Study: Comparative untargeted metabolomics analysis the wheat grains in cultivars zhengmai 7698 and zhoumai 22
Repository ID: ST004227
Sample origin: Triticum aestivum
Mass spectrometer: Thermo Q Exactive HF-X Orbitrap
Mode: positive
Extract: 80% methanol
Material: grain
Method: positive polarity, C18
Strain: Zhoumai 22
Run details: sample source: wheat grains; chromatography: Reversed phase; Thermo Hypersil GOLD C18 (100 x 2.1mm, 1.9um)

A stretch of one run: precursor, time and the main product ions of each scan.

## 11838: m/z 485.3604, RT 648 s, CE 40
strong (>30%): 485.3601
weak (<5%): 300.9732 53.9268 53.9301 90.9773 219.0633 432.8510 288.9224

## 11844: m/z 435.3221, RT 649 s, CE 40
strong (>30%): 300.9800 299.1964 300.9363

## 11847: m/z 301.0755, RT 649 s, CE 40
strong (>30%): 301.0777
weak (<5%): 245.0780 216.0849 189.0170 216.0481 171.0059

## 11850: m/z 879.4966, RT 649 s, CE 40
strong (>30%): 286.9902 879.4983
medium (5-30%): 124.9376 461.2029 268.9797
weak (<5%): 305.0005 215.8533 437.2041 142.9482

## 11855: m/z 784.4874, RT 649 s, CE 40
strong (>30%): 184.0733
medium (5-30%): 86.0969 125.0000 124.9376
weak (<5%): 142.9482 60.0815 461.2031 185.0769

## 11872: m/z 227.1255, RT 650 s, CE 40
strong (>30%): 90.9770
medium (5-30%): 158.9641
weak (<5%): 227.1244

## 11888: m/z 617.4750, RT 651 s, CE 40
strong (>30%): 218.1062 218.1332 81.0702 67.0546 57.0706

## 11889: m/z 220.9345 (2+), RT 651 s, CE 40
strong (>30%): 90.9771
medium (5-30%): 58.0659 214.1804 138.0914
weak (<5%): 96.0812 162.1282

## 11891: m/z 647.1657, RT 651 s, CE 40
strong (>30%): 71.9258 71.9310

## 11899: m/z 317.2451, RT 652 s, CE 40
strong (>30%): 317.2446
medium (5-30%): 300.9810 56.9656 95.0855 300.9398 81.0704 285.2980 67.0548 313.2046 285.0606 90.9771 57.0703 238.8011
weak (<5%): 121.1007

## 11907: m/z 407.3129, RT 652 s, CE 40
strong (>30%): 407.3124
weak (<5%): 135.0030 300.9804 347.2908 57.0704

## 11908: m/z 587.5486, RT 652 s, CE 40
strong (>30%): 587.5481
weak (<5%): 300.9467 90.9769 315.2268 300.9889 531.3784 57.0704 451.2022 81.0704 475.3150

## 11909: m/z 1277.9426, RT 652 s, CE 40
strong (>30%): 685.4354
medium (5-30%): 615.4945 686.4333 300.9510

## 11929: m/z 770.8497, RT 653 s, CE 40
strong (>30%): 184.0736
medium (5-30%): 86.0969 124.9998 300.9655 90.9772 158.9637 433.2311 226.9513 434.2357
weak (<5%): 95.0858 60.0816 57.0706 81.0704 195.0030

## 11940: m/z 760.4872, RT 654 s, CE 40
strong (>30%): 184.0733
medium (5-30%): 86.0969 437.2040 125.0000 760.4811 124.9377
weak (<5%): 185.0770 60.0815 300.9611 98.9844

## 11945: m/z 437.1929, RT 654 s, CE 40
strong (>30%): 437.1920
medium (5-30%): 301.2116
weak (<5%): 90.9771 300.9473 300.9890 64.9778 124.9369 303.1182 369.1978 221.7454 89.1101 95.0855 69.0239 83.8996

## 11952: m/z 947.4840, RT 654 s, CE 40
strong (>30%): 286.9903 879.4953
medium (5-30%): 461.2030 300.9785 268.9789 308.9721 880.5017 124.9374
weak (<5%): 164.9302 305.0011 81.0705 67.0548 437.2034 142.9480

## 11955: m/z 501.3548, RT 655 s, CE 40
strong (>30%): 375.2871
medium (5-30%): 90.9771 226.9520 300.9688 376.2898 228.9558
weak (<5%): 158.9642 86.0967 375.3433 426.7937 81.0705 163.0157 156.9327 421.7325

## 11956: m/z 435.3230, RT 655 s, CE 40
strong (>30%): 300.9866 300.9426 299.1916 147.1158

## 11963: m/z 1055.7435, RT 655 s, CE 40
strong (>30%): 685.4357 213.9125 213.9383 393.2973 300.9770
medium (5-30%): 417.6688 92.9687 115.9935

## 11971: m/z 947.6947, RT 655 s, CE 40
strong (>30%): 286.9901 879.4969 947.6937
medium (5-30%): 880.5001 308.9702 461.2049 268.9804 124.9376 305.0003
weak (<5%): 164.9303 300.9431 287.9942 95.0858 437.2024

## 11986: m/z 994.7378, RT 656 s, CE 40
strong (>30%): 685.4370 300.9803 300.9364 710.0380
medium (5-30%): 221.1373 962.3608

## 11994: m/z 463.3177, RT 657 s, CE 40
strong (>30%): 463.3174
weak (<5%): 300.9469 327.2274 139.0742 300.9895

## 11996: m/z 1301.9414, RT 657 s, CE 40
strong (>30%): 685.4351 639.4962
medium (5-30%): 300.9636 686.4373 710.1188 640.4966

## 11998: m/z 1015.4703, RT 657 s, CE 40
strong (>30%): 286.9903 879.4981 300.9558
medium (5-30%): 376.9596 308.9728 164.9292 711.6545 290.9608 880.5038 461.2019 287.0252 268.9791 124.9378 437.2045

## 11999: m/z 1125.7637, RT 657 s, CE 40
strong (>30%): 685.4358 463.3188
medium (5-30%): 300.9851 300.9413 1125.7644 686.4414 709.9139 785.4998
weak (<5%): 771.9088 150.1761 469.3359 80.8745 252.2990 79.9019

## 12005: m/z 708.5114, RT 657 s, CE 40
strong (>30%): 215.1520 663.4462 327.0761
medium (5-30%): 300.9602 439.2038 495.2671 607.3881 383.1395 551.3306 57.0705 640.4885 370.3271 196.2070 484.5137

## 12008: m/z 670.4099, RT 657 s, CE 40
strong (>30%): 300.9524 300.9955 337.2355
medium (5-30%): 399.3049 339.1523 132.8817 536.8594 92.1254 67.0547

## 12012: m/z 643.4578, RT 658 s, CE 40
strong (>30%): 300.9582 95.0861 337.2357 81.0706 331.1898 359.2580 57.0706 67.0550 338.2409 303.2305 71.0863

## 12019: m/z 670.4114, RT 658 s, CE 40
strong (>30%): 300.9779 337.2346 95.0861

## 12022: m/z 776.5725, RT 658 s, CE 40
strong (>30%): 184.0734
medium (5-30%): 86.0970 125.0000
weak (<5%): 60.0816 300.9629 185.0763

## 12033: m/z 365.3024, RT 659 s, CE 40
strong (>30%): 365.3048
medium (5-30%): 90.9773 216.1462 216.1201 203.0546 300.9682 338.2376
weak (<5%): 158.9639 226.9534 160.9695 228.9563 67.0552 73.8837 77.9930

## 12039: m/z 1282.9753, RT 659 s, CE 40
strong (>30%): 686.4383 685.4348
medium (5-30%): 300.9431 300.9862 687.4407 619.5234 710.5734 620.5344 688.4398
weak (<5%): 113.8783 121.0830

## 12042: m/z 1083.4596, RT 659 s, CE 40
strong (>30%): 286.9909 300.9785 879.4954 444.9445 710.4444 164.9301 376.9576
medium (5-30%): 308.9732 710.3084 861.0408 86.0099 284.7737 78.9244 131.8920

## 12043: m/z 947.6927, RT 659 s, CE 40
strong (>30%): 286.9904 879.4968 947.6947
medium (5-30%): 880.4998 308.9730 124.9380 268.9805 461.2043 305.0008 164.9302
weak (<5%): 437.2032 142.9481 287.9926 300.9426

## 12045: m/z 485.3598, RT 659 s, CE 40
strong (>30%): 485.3599
medium (5-30%): 213.9003
weak (<5%): 213.8621 53.9269 53.9297 300.9477 300.9825 213.9401 419.0911 79.9601 213.8280

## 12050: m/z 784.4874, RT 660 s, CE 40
strong (>30%): 184.0733
medium (5-30%): 86.0969 125.0000 124.9377
weak (<5%): 167.9797 60.0815 461.2046

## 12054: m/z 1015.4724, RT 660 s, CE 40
strong (>30%): 286.9902 879.4951 213.9296
medium (5-30%): 376.9591 308.9712 300.9548 164.9305 290.9623 124.9380 213.9544 287.0250 437.1993 461.2018 685.4343

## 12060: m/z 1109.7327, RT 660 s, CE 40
strong (>30%): 447.2866
medium (5-30%): 685.4344 448.2902 188.0447
weak (<5%): 300.9828 300.9393 709.5051 686.4385 1109.7310

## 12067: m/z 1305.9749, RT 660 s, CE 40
strong (>30%): 686.4399 685.4360 300.9442
medium (5-30%): 644.5288 301.0055 643.5292 687.4460 714.2483 300.8913 422.1710 420.9495 132.0732 194.8355

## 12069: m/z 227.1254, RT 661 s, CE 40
strong (>30%): 90.9769
medium (5-30%): 158.9641
weak (<5%): 227.1247

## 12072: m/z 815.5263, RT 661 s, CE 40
strong (>30%): 184.0735 815.5208
medium (5-30%): 86.0970 125.0000 185.0774 300.9637
weak (<5%): 60.0812 67.0545 685.4280 519.2885 81.0702 71.0733 95.0854 91.0388

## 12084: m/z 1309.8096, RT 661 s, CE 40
strong (>30%): 647.3635 685.4355
medium (5-30%): 686.4418 648.3669
weak (<5%): 300.9603 647.4865 685.2999 647.4684 686.5583 726.4468 970.3067

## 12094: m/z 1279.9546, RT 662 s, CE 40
strong (>30%): 685.4346 686.4396
medium (5-30%): 617.5080 687.4383 300.9677
weak (<5%): 616.4990 615.4965 710.2961 1279.9463

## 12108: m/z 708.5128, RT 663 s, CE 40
strong (>30%): 219.7543 439.2039 327.0769 495.2657 663.4512 607.3920 57.0706 383.1380 300.9695 551.3246 690.6454
medium (5-30%): 681.1320 328.0180 507.7701

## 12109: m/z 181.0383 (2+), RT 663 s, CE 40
strong (>30%): 84.9602
medium (5-30%): 149.0234 102.9706 116.9861 134.9966 163.0389
weak (<5%): 120.9810

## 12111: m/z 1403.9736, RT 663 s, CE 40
strong (>30%): 300.9625 599.5029 600.5118 301.0284
medium (5-30%): 300.9082 715.9580 337.3981 541.4421

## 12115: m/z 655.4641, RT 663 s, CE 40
strong (>30%): 215.2757
medium (5-30%): 300.9510 319.1915 337.2041 300.9869 69.0705 627.5899 581.2638 119.9113 125.0680

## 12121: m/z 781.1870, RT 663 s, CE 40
strong (>30%): 184.0733
medium (5-30%): 86.0969 125.0000
weak (<5%): 146.9816 185.0769 60.0815 213.7859 597.4831 98.9845 213.7596 71.0735

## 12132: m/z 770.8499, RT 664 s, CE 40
strong (>30%): 184.0735
medium (5-30%): 86.0969 125.0001 300.9718 90.9770 185.0771 226.9517
weak (<5%): 158.9641 362.9252 60.0813 710.4793 57.0704 67.0549 195.0034

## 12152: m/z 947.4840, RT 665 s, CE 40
strong (>30%): 286.9905 879.4977
medium (5-30%): 300.9578 308.9731 461.2032 859.6134 268.9794
weak (<5%): 124.9372 95.0857 164.9302 305.0013 437.2002 880.5045 710.8503

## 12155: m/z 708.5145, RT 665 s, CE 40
strong (>30%): 495.2655 327.0771 663.4545 640.5029 300.9789 439.2017 607.3921 57.0705 300.9246 442.1954 551.3218 317.8205 690.6379 676.4562

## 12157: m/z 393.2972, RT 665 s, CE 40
strong (>30%): 393.2973
weak (<5%): 300.9657 281.1715

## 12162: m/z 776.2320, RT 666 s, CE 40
strong (>30%): 184.0733
medium (5-30%): 86.0969 437.2026 124.9998 300.9456 185.0765 124.9374 91.0574
weak (<5%): 60.0814 299.0607 73.0473 710.9659 225.0431 285.0096

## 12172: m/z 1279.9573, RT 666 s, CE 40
strong (>30%): 685.4355
medium (5-30%): 686.4420 617.5121 300.9714
weak (<5%): 687.4421 758.2940 837.9953 284.3513 835.5816 616.5013 868.1997

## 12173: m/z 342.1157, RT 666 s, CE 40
strong (>30%): 342.1161
weak (<5%): 90.9772 300.9467 57.0706 300.9879 205.9596 178.0634 283.2641

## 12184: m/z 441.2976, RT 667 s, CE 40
strong (>30%): 441.2932
weak (<5%): 315.1527 90.9764 93.0696 95.0856 373.2652 81.0699 69.0703 158.9633 109.1007 423.3579 135.1161 176.9911 300.9814

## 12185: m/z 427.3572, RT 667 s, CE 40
strong (>30%): 95.0860 69.0705 81.0703 83.0859 55.0551 109.1015 97.0651 409.3478 167.0702 300.9479 175.1119 107.0860 105.0702 133.1011

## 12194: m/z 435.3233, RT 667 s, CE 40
strong (>30%): 435.3246
medium (5-30%): 300.9724
weak (<5%): 299.1958 90.9770 95.0860 64.9778 69.8945 73.9753 63.9873 312.7471

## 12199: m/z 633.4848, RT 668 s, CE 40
strong (>30%): 300.9857 81.0699 71.0859 95.0855 67.0547 300.9422 248.7833 93.0694 424.7922 147.9045 79.9339 211.2077 61.0170

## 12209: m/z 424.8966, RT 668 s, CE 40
strong (>30%): 90.9771 288.9220 220.9346
medium (5-30%): 167.0703
weak (<5%): 95.0858 81.0704 393.2989 109.1014 93.0703 289.9260 67.0552 55.0549 300.9835

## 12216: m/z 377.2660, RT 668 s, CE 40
strong (>30%): 377.2647
medium (5-30%): 164.9300 308.9718 290.9620 300.9525 90.9772
weak (<5%): 326.9845 62.9825 57.0708 64.9783 98.9760 335.2461 124.9374 363.0204

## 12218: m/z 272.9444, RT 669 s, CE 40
strong (>30%): 90.9771
medium (5-30%): 204.9571

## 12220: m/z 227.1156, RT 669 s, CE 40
strong (>30%): 90.9770
medium (5-30%): 158.9641

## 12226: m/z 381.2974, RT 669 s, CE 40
strong (>30%): 381.2981
weak (<5%): 90.9770 300.9669 95.0858 81.0704 107.0854 145.1013 244.9105 367.2545 55.0548 109.1011 226.9544 342.0755 135.1177

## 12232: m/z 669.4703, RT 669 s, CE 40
strong (>30%): 333.2025 67.0546 300.9702 300.9236
medium (5-30%): 666.9800 393.9297 400.8228 381.0974 300.9990 124.9091 77.9684

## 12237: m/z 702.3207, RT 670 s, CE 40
strong (>30%): 90.9772 226.9518 702.3134 158.9641 362.9241
medium (5-30%): 300.9473 294.9399 430.9138 78.0480 589.9111 320.6964 156.9426 488.2008 67.8957

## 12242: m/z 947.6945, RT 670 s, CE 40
strong (>30%): 286.9905 947.6957 879.4976
medium (5-30%): 880.5013 300.9493 308.9718 714.8772 268.9808 300.9916 461.2047 124.9377
weak (<5%): 164.9297 67.0548 79.0547

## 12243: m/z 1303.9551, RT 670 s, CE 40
strong (>30%): 685.4365 300.9484
medium (5-30%): 641.5079 686.4382 301.0077 497.7177 303.3389 714.8638 217.8165 118.9356

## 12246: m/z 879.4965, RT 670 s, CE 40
strong (>30%): 286.9901 879.4982
medium (5-30%): 124.9377 461.2042 268.9791
weak (<5%): 305.0012 437.2044 142.9480 215.8376

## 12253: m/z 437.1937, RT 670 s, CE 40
strong (>30%): 437.1903
medium (5-30%): 301.2111
weak (<5%): 90.9771 303.1194 369.1954 300.9802 279.7589 289.1959

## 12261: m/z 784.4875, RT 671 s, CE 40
strong (>30%): 184.0731
medium (5-30%): 86.0969 124.9998
weak (<5%): 461.2031 60.0814 124.9377 98.9846

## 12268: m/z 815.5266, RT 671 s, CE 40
strong (>30%): 184.0735
medium (5-30%): 86.0970 815.5256 125.0000 185.0770
weak (<5%): 60.0815 95.0859 300.9731 87.1003 98.9843 71.0734

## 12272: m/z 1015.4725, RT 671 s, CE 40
strong (>30%): 286.9905 879.4964
medium (5-30%): 376.9606 300.9516 308.9718 164.9304 880.5026 124.9381 461.2054 960.0565 437.2014 305.0013 290.9631

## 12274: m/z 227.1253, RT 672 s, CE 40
strong (>30%): 90.9770
medium (5-30%): 158.9642
weak (<5%): 227.1241

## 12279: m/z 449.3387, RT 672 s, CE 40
strong (>30%): 449.3433
medium (5-30%): 214.1721 90.9772 214.1457 300.9734 158.9643
weak (<5%): 123.0443 177.8637 227.0713 79.0429 69.0981

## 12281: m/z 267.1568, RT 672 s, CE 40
strong (>30%): 267.1563
weak (<5%): 136.0611 95.0858 57.0706 205.0996 62.9821 64.9779

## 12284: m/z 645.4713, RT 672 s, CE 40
strong (>30%): 645.4628
weak (<5%): 300.9634 333.2000 95.0853 81.0703 67.0545 376.1299 108.9058 69.0703 97.8982 83.0861 91.0530

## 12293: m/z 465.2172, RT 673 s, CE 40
strong (>30%): 329.2426 90.9771
medium (5-30%): 397.2301 330.2458
weak (<5%): 158.9643 300.9778

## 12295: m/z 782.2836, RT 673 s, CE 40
strong (>30%): 184.0733
medium (5-30%): 86.0969 125.0000 146.9817
weak (<5%): 60.0815 723.4955 185.0768 599.4980 71.0736 98.9848

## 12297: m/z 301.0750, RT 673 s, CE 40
strong (>30%): 301.0779
medium (5-30%): 214.1606 245.0794
weak (<5%): 189.0165 270.9767 291.8587

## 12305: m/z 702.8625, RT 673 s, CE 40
strong (>30%): 329.2426 90.9772 226.9521 215.1824 158.9642
medium (5-30%): 362.9263 300.9552 215.2083 184.0741 635.4946 430.9146 294.9400 397.2279 306.2777

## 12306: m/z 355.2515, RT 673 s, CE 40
strong (>30%): 341.2362
medium (5-30%): 323.2258 91.0595 285.0096 73.0489 56.9668 268.9785 342.2400 355.2465
weak (<5%): 56.9632 73.0437 286.0099 71.9540 324.2298

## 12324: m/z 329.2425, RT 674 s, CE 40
strong (>30%): 329.2420
weak (<5%): 214.5023 300.9604

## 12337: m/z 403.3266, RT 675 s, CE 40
strong (>30%): 361.2795 343.2691
medium (5-30%): 362.2822 344.2718 375.2954 307.2481 325.2587 357.2851
weak (<5%): 77.0089 323.2432 300.9730 90.9771 341.2534 58.9986

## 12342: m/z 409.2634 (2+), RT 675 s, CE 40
strong (>30%): 319.1943 409.2609 90.9771 337.2049 272.9444
medium (5-30%): 499.3262 226.9513 81.0703 158.9639 320.1971 95.0858 338.2099 67.0548 204.9573

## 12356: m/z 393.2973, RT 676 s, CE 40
strong (>30%): 393.2970
weak (<5%): 300.9669 281.1721

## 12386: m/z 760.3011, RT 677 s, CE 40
strong (>30%): 184.0734
medium (5-30%): 86.0970 125.0000 185.0771
weak (<5%): 60.0815 98.9848

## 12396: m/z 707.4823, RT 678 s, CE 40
strong (>30%): 300.9478 639.4938 184.0739 300.9900
medium (5-30%): 604.3491 82.0212 65.0165

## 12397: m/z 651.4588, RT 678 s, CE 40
strong (>30%): 651.4555
medium (5-30%): 300.9771 60.0450
weak (<5%): 57.0706 67.0548 109.1014 317.2086 81.0701 628.6115 55.0548 69.0705 199.1748 57.9383

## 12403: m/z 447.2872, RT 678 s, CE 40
strong (>30%): 447.2844
medium (5-30%): 188.0448 300.9608 242.9254
weak (<5%): 73.0476 91.0580 361.0260 167.0546 90.9769 106.9504 189.0520 415.0359 226.9512 431.0822
